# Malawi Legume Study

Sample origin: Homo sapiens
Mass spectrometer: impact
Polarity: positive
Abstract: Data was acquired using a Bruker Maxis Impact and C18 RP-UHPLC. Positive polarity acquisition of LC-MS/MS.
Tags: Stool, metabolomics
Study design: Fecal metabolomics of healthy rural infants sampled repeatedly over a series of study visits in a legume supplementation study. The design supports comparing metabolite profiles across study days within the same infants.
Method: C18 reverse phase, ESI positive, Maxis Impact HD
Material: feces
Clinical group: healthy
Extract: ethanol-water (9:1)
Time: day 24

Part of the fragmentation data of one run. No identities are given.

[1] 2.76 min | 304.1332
5–25 % | 97.0642, 122.0479, 134.0353, 142.0352, 161.0248, 180.0708, 233.0643, 238.1986, 242.1095, 270.1685, 275.0896, 276.0950, 279.1232
> 60 % | 304.1321

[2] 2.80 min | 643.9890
25–60 % | 82.0649, 280.9395, 335.0938, 346.8455, 378.1264, 384.9835
> 60 % | 149.0593, 305.1363, 327.1703, 371.0429, 426.7455, 450.4916, 526.8497, 585.5922

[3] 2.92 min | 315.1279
5–25 % | 105.0325, 150.0639
> 60 % | 149.0600

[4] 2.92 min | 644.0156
5–25 % | 109.1018, 217.0908, 251.0906, 337.1014, 409.0498, 478.2590, 487.2780, 502.1252, 507.9073, 568.9763, 640.9730, 641.2938
25–60 % | 149.0585
> 60 % | 644.0126

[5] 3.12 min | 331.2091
≤ 5 % | 109.1002, 263.0731, 295.0945, 329.1274
5–25 % | 105.0311, 150.0663, 329.1924
> 60 % | 149.0592, 331.2088

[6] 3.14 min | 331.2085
≤ 5 % | 101.0608, 105.0332
5–25 % | 150.0648, 329.1935
> 60 % | 149.0594, 331.2084

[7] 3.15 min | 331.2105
≤ 5 % | 105.0319, 150.0620
5–25 % | 329.1932
> 60 % | 149.0596, 331.2085

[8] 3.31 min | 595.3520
5–25 % | 81.0356, 279.1044, 337.1104, 343.1594, 344.1638, 414.9967, 471.2838, 540.1706, 563.2676, 586.3279, 593.3356
25–60 % | 345.1787, 470.2649
> 60 % | 595.3494

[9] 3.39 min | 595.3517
5–25 % | 225.1407, 279.1136, 285.1605, 313.1290, 337.1031, 343.1613, 352.9602, 444.4401, 471.2694, 593.1679, 593.3340
25–60 % | 345.1803, 470.2640
> 60 % | 595.3472

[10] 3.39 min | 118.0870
≤ 5 % | 100.1053
> 60 % | 118.0858

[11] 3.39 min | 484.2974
5–25 % | 81.0348, 127.0538, 177.0651, 282.1325, 337.1021, 338.1012, 346.0886, 365.0132, 420.1730, 423.1969, 481.2713, 482.1897, 482.2961
> 60 % | 484.3041

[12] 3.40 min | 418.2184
5–25 % | 120.0638, 129.0992, 149.0580, 155.0758, 170.9724, 217.0912, 235.1159, 296.1369, 345.0645, 373.1696, 374.1340, 416.1852
25–60 % | 295.1376
> 60 % | 294.1341

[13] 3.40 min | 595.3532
5–25 % | 166.0854, 286.1670, 330.9533, 344.1725, 346.1830, 452.1334, 460.0840, 471.2710, 565.9534, 593.2721, 593.3341
25–60 % | 345.1834, 470.2675
> 60 % | 595.3460

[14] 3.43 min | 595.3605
5–25 % | 180.1049, 271.1538, 286.1405, 300.1879, 338.1071, 344.1568, 454.0708, 460.1975, 472.2777, 593.2755
25–60 % | 346.1884, 471.2649
> 60 % | 345.1810, 470.2710

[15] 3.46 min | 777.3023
5–25 % | 89.0483, 98.0615, 177.1106, 257.9858, 434.1273, 441.0770, 461.2669, 464.1913, 489.2336, 511.1072, 520.6873, 533.4208, 597.9670
> 60 % | 463.1816

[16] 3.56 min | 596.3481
5–25 % | 178.0930, 285.1573, 337.1002, 343.1620, 346.1852, 389.0920, 470.1561, 471.2715, 593.3356, 594.3372
25–60 % | 344.1752, 596.3520
> 60 % | 345.1787, 470.2652

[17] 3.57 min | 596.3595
5–25 % | 166.0866, 271.1438, 285.1587, 343.1689, 346.1835, 468.2401, 470.1604, 594.3217, 594.3513
25–60 % | 344.1683, 345.1790, 471.2703, 593.3290
> 60 % | 470.2652

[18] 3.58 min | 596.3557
5–25 % | 126.0915, 166.0858, 212.1332, 285.1602, 343.1646, 346.1809, 469.2538, 471.2696, 594.3369
25–60 % | 344.1754, 593.3261, 596.3483
> 60 % | 345.1781, 470.2655

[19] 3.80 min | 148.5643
5–25 % | 80.9927, 104.0471, 104.9693, 105.0039, 112.0767, 122.0203, 130.0807, 132.0035, 134.0114, 134.0489
> 60 % | 105.0338

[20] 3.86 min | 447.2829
25–60 % | 121.0958, 298.1328, 403.1116
> 60 % | 134.0841, 215.0253, 238.9884, 293.2107, 371.9555, 396.4243, 408.1575, 411.0583, 428.1312, 430.3320, 445.2337

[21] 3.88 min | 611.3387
5–25 % | 181.1044, 182.0690, 212.0966, 286.1426, 305.1861, 337.0939, 344.1692, 365.1528, 419.2000, 529.3654, 609.3273, 611.3336
25–60 % | 303.1706
> 60 % | 180.1019

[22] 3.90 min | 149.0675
5–25 % | 88.0725, 106.0346, 130.0632, 133.0621
25–60 % | 119.0157, 126.9715
> 60 % | 105.0350

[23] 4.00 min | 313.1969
≤ 5 % | 220.1267, 247.0887
5–25 % | 105.0330
> 60 % | 149.0607

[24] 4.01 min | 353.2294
5–25 % | 121.1022, 123.0847, 145.0500, 193.1566, 195.1057, 277.0696, 306.0267, 333.1641, 333.2151, 351.1385, 351.1815, 351.2115, 351.2607
> 60 % | 353.2301

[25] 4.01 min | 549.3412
5–25 % | 271.1490, 273.1067, 301.1912, 311.1113, 387.2053, 391.9758, 413.2679, 424.2592, 425.2636, 445.1778
25–60 % | 299.1758, 300.1823, 337.1023
> 60 % | 549.3420

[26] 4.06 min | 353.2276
≤ 5 % | 111.0866, 153.0586, 159.1153, 219.1018, 227.1254, 255.2082, 269.0770, 303.1162, 329.9920, 333.0518, 342.1876, 351.2249
5–25 % | 182.0875
> 60 % | 353.2304

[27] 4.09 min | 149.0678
5–25 % | 90.9019, 97.0059, 104.0119, 106.0331, 110.9533, 130.0838, 131.0682, 131.0864, 132.0065, 138.0189
> 60 % | 105.0340

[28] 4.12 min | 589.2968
≤ 5 % | 180.1003, 225.1412, 337.1047, 491.1540, 545.2147
5–25 % | 299.1381, 333.1844, 343.0987, 438.2080, 466.2363, 467.2390, 587.2898
25–60 % | 344.1693
> 60 % | 343.1656

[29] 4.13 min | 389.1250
5–25 % | 110.0753, 129.1033, 161.1346, 197.1339, 207.1367, 264.0587, 286.0737, 316.0715, 331.0805, 344.0398, 355.2651, 359.0638, 374.0985
> 60 % | 389.1254

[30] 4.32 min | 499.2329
5–25 % | 105.0729, 157.0980, 173.0950, 187.0773, 187.1125, 219.1433, 393.2052, 397.1977, 403.1926, 421.2028, 439.2123, 440.2125
25–60 % | 351.1925
> 60 % | 499.2382

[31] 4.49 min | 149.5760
5–25 % | 77.0408, 95.0509, 104.0513, 114.0868, 131.0897
> 60 % | 105.0329

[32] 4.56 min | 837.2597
5–25 % | 128.0716, 180.1061, 319.2521, 337.1108, 365.1211, 373.3073, 374.2816, 432.2904, 507.0317, 817.5947
25–60 % | 355.2639, 426.3225, 837.2686
> 60 % | 431.2727

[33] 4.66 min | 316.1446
≤ 5 % | 105.0332, 124.0768, 316.1442
5–25 % | 150.0661, 180.1029, 303.1642
> 60 % | 149.0595

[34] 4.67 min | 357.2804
5–25 % | 93.0693, 107.0827, 125.0442, 147.1150, 149.1328, 161.1317, 162.1389, 187.1475, 303.0620, 315.6807, 321.2422, 339.2650
25–60 % | 163.0757
> 60 % | 357.2779

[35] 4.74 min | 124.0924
> 60 % | 82.0664, 102.9711

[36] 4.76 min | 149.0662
5–25 % | 88.0226, 104.0441, 106.0362, 129.9949, 131.0003, 134.0179
> 60 % | 105.0353

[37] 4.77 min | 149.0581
≤ 5 % | 79.0053, 91.0551, 130.0889
5–25 % | 105.0351
> 60 % | 149.0582

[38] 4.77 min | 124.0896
≤ 5 % | 107.0633, 113.9605
> 60 % | 124.0869

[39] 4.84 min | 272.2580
5–25 % | 79.0559, 85.1026, 104.0677, 106.0908, 123.0801, 135.0806, 226.1155, 226.2565, 230.1215, 241.1503, 255.1561, 255.2452
25–60 % | 254.2477
> 60 % | 272.2618

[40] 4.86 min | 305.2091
≤ 5 % | 111.0768, 150.9404, 156.8911, 188.0792, 199.8893, 215.0154, 248.0884, 261.0643, 266.1505, 291.1284
5–25 % | 84.0832, 111.0916, 136.0805
> 60 % | 305.2097

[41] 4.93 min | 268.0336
5–25 % | 99.9915, 165.0558, 185.0216, 185.0639, 197.0026, 213.0605, 216.0616, 217.0312, 218.0357, 221.0235, 233.0594, 247.9699
25–60 % | 248.0278
> 60 % | 268.0367

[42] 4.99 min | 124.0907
> 60 % | 84.0398

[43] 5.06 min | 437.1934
5–25 % | 85.1006, 143.0791, 156.0839, 189.1355, 209.1403, 299.2653, 307.2250, 358.2801, 360.9450, 369.1982, 372.7606, 384.9223, 391.1789
> 60 % | 437.1912

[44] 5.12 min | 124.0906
5–25 % | 84.9615, 107.0574
> 60 % | 124.0878

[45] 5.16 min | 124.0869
5–25 % | 122.2259
> 60 % | 124.0876

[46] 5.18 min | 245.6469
25–60 % | 109.1087, 121.0982, 128.0580, 158.0660, 161.1316, 165.0865, 176.0928, 192.1839, 228.8709, 230.1636, 237.0458, 240.9861
> 60 % | 189.0955, 227.1946

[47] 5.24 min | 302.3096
5–25 % | 144.0911, 145.0964, 190.0003, 197.0951, 211.8434, 213.0841, 228.1148, 252.9186, 256.2581, 267.1556, 283.1938, 285.1140, 300.2836
> 60 % | 302.3062

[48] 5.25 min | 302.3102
25–60 % | 85.0662, 104.0662, 134.0146, 136.1198, 158.0968, 167.0987, 279.1723, 283.2754, 284.2934, 289.1617
> 60 % | 224.1069, 245.1581, 251.1450, 300.2862

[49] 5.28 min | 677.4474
5–25 % | 203.0733, 257.0374, 261.0517, 306.1711, 338.1095, 338.2513, 365.0981, 366.1381, 367.1466, 489.6941, 602.0028
> 60 % | 337.1052, 365.1349, 677.4481

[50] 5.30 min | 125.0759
5–25 % | 80.0505, 102.0597, 102.9701, 120.9754
25–60 % | 83.0596
> 60 % | 84.9602

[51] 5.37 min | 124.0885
≤ 5 % | 123.6633, 124.2003, 124.4225
5–25 % | 123.0954, 124.0387
> 60 % | 124.0863

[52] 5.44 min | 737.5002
≤ 5 % | 184.0506, 229.1055, 253.1335, 289.9229, 359.2186, 365.1387, 377.9041, 389.0377, 493.0632, 552.1875, 578.6209, 734.5599, 735.4899
> 60 % | 737.5054

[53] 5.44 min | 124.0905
≤ 5 % | 84.0541, 90.9459
> 60 % | 124.0880

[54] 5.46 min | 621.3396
5–25 % | 245.9372, 246.9198, 269.9372, 287.9485, 331.9515, 338.1093, 393.9692, 413.9790, 455.9929, 475.9851, 477.9927, 558.0232
25–60 % | 540.0070
> 60 % | 337.1057

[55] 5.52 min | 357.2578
25–60 % | 125.0324, 148.0880, 191.1780, 219.1411, 229.0387, 263.2323, 274.0621, 314.9557, 326.1059, 343.1677
> 60 % | 163.0737, 189.1104, 308.2323, 355.2903

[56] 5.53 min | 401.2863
5–25 % | 79.0526, 178.9882, 188.1479, 198.0486, 199.1122, 209.1273, 263.1376, 302.3148, 337.1127, 354.1707, 362.1277, 394.8975, 399.3081
> 60 % | 401.2909

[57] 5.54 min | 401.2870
5–25 % | 105.0316, 127.1024, 133.0569, 134.0299, 167.0610, 181.1031, 200.1244, 201.1538, 279.0523, 315.9916, 318.1530, 382.2656, 399.3161
> 60 % | 401.2871

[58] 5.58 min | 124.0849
≤ 5 % | 80.0481, 80.9305, 84.0446, 107.0502, 119.9972
> 60 % | 124.0866

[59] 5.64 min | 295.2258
5–25 % | 133.0609, 135.1137, 136.0590, 136.1185, 140.0766, 194.0571, 195.1707, 213.1279, 213.1632, 250.2262, 277.1746, 279.1916, 279.2324
> 60 % | 295.2235

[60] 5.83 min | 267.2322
≤ 5 % | 85.0669, 95.0498, 95.0848, 105.0705, 132.0537, 231.2100, 233.2228
5–25 % | 81.0672, 83.0841, 111.1154, 119.0854, 120.9516, 135.1147
> 60 % | 267.2332

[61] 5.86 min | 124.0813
25–60 % | 81.0695
> 60 % | 83.0602, 99.9428, 101.9885, 102.9700

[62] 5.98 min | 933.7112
5–25 % | 261.0985, 343.2174, 356.2161, 369.2082, 373.2261, 476.2859, 617.4501, 636.3696, 636.4166, 637.4724
25–60 % | 337.2094, 636.4650
> 60 % | 355.2160, 635.4575

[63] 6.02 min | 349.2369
≤ 5 % | 176.1140, 347.6922
5–25 % | 90.0651, 149.1038, 165.0099, 197.1206, 250.8955, 275.1740, 290.1342, 317.7061, 330.2533, 347.1660, 347.2536
> 60 % | 349.2333

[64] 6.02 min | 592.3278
5–25 % | 80.9493, 285.1626, 299.1343, 303.1681, 344.1678, 345.1739, 465.2259, 466.2282, 470.2720, 592.3227
25–60 % | 180.1033, 302.1557, 343.1651
> 60 % | 301.1547

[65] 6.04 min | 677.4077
5–25 % | 87.0458, 280.1220, 344.2269, 349.2277, 366.1430, 377.2238, 537.4888, 538.5238, 573.3587, 632.4418, 675.4214
25–60 % | 337.1064
> 60 % | 365.1365, 677.4081

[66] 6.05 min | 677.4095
5–25 % | 176.9933, 266.2816, 268.1152, 298.1277, 333.1471, 364.9583, 366.1435, 438.2079, 449.2246, 509.5097, 538.5282
25–60 % | 337.1028
> 60 % | 365.1346, 677.4060

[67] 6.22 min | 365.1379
≤ 5 % | 137.0594, 140.0668, 153.0716, 186.1128, 189.1664, 195.0122, 220.0418, 243.1064, 258.2877, 322.1100, 335.1082, 344.7329, 363.1785
> 60 % | 365.1375

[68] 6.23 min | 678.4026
≤ 5 % | 184.0709, 232.1775, 264.2664, 352.3772, 353.7314, 391.2456, 424.0042, 537.4915
5–25 % | 337.0622, 339.1104, 366.1372
25–60 % | 338.1113, 365.1376
> 60 % | 337.1052

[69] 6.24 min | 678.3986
≤ 5 % | 154.9434, 180.1047, 518.2872
5–25 % | 180.9626, 218.1053, 301.1755, 338.1087, 366.1053, 366.1423, 537.4891, 538.5074, 678.3923
25–60 % | 365.1371
> 60 % | 337.1068

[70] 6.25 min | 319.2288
5–25 % | 148.0488, 151.0635, 195.0223, 199.1212, 213.1109, 215.0179, 224.2071, 239.0231, 261.1115, 283.2588
> 60 % | 319.2293

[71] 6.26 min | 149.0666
5–25 % | 84.9582, 90.8876, 109.0751, 121.0275
25–60 % | 136.9632
> 60 % | 105.0325

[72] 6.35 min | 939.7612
5–25 % | 321.2120, 340.2258, 358.2359, 375.2436, 376.2461, 641.4959
25–60 % | 339.2224, 345.2396, 357.2328, 640.4941
> 60 % | 639.4913

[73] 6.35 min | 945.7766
≤ 5 % | 339.2225, 358.2384, 640.4978, 643.4817
5–25 % | 346.2425, 641.4964, 645.5073, 646.5068
> 60 % | 345.2397

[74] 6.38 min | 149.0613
≤ 5 % | 130.0882
5–25 % | 93.0723, 105.0323
> 60 % | 149.0600

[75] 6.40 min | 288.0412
≤ 5 % | 165.1223
5–25 % | 84.0600, 137.0327, 149.1401, 166.0957, 176.1241, 230.1322, 241.1192, 244.1546, 247.1069, 252.0697, 260.0111, 270.1754
> 60 % | 288.0387

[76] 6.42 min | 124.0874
≤ 5 % | 83.0571
> 60 % | 124.0877

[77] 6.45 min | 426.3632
25–60 % | 147.0086, 151.0531, 151.1127, 155.0873, 206.0862, 263.2368, 311.1303, 321.2197, 337.1990, 345.2052, 357.2253, 407.3235
> 60 % | 85.0276, 424.3389

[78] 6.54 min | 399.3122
≤ 5 % | 141.0890, 197.0084, 215.0244, 227.1226, 255.1515, 339.7011, 388.1970
5–25 % | 85.0245, 195.1411, 224.1447, 299.1690, 371.0065, 397.2936
> 60 % | 399.3096

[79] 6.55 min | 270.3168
5–25 % | 85.0986, 105.0721, 187.0087, 190.1012, 207.2129, 209.0918, 214.1273, 217.1290, 221.0175, 229.0792, 230.1448, 235.1080, 245.0711
> 60 % | 270.3201

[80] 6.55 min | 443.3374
≤ 5 % | 96.0888, 98.1091, 123.1162, 190.1666, 215.1903, 229.1964, 230.1533, 291.1799, 301.2587, 429.8708
5–25 % | 107.0860, 135.1053, 423.3554
> 60 % | 443.3341

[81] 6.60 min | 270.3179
5–25 % | 80.9491, 85.1008, 201.0579, 207.0589, 209.1051, 219.1107, 224.9901, 227.0669, 230.1378, 238.1230, 260.1442, 260.9340
> 60 % | 270.3183

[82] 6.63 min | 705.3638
5–25 % | 89.0634, 133.0828, 175.0984, 184.0753, 297.0479, 365.1467, 391.2486, 503.3119, 523.8181, 526.7921, 566.5507, 702.5461
25–60 % | 338.1110
> 60 % | 337.1056

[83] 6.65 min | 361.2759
≤ 5 % | 109.8749, 139.0699, 147.1148, 194.0885, 225.0095, 284.1367, 291.1394, 337.2055, 341.1309, 351.2422
5–25 % | 163.0739, 321.2528, 359.2412
> 60 % | 361.2739

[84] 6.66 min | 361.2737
5–25 % | 90.9770, 105.0346, 109.1007, 126.0299, 127.0403, 150.0697, 164.0723, 177.1239, 206.1224, 232.1335, 247.2437, 359.2148
25–60 % | 163.0795
> 60 % | 361.2763

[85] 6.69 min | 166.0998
5–25 % | 81.0402, 83.0626, 84.9593, 120.0841, 125.0808, 139.1013, 148.0876
> 60 % | 124.0873, 166.0976

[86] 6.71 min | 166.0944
≤ 5 % | 125.9834
5–25 % | 84.9593, 107.0607, 124.0654, 125.0906, 140.0646, 149.0926, 159.0077
> 60 % | 124.0867

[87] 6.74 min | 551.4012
≤ 5 % | 376.2358
5–25 % | 149.0117, 197.1254, 206.1253, 243.1420, 263.2309, 319.1976, 374.2018, 375.2679, 375.7443, 394.7749
25–60 % | 337.2070, 374.7608
> 60 % | 374.2617

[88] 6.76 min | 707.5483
5–25 % | 184.0709, 349.2682, 353.9977, 354.2683, 355.2714, 365.1447, 380.2732, 382.7079, 566.5536, 647.4751, 707.5446
25–60 % | 378.2720
> 60 % | 353.2668, 377.2719

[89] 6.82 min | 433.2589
5–25 % | 95.0856, 124.0163, 173.1410, 189.1290, 309.1265, 322.1463, 357.0603, 370.2557, 373.2269, 375.2463, 392.2313, 431.2457, 431.3045
> 60 % | 433.2562

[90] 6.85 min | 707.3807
5–25 % | 184.0734, 338.1090, 393.2556
> 60 % | 337.1065

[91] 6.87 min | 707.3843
≤ 5 % | 339.1147, 566.5666
5–25 % | 338.1138, 393.2673
> 60 % | 337.1070
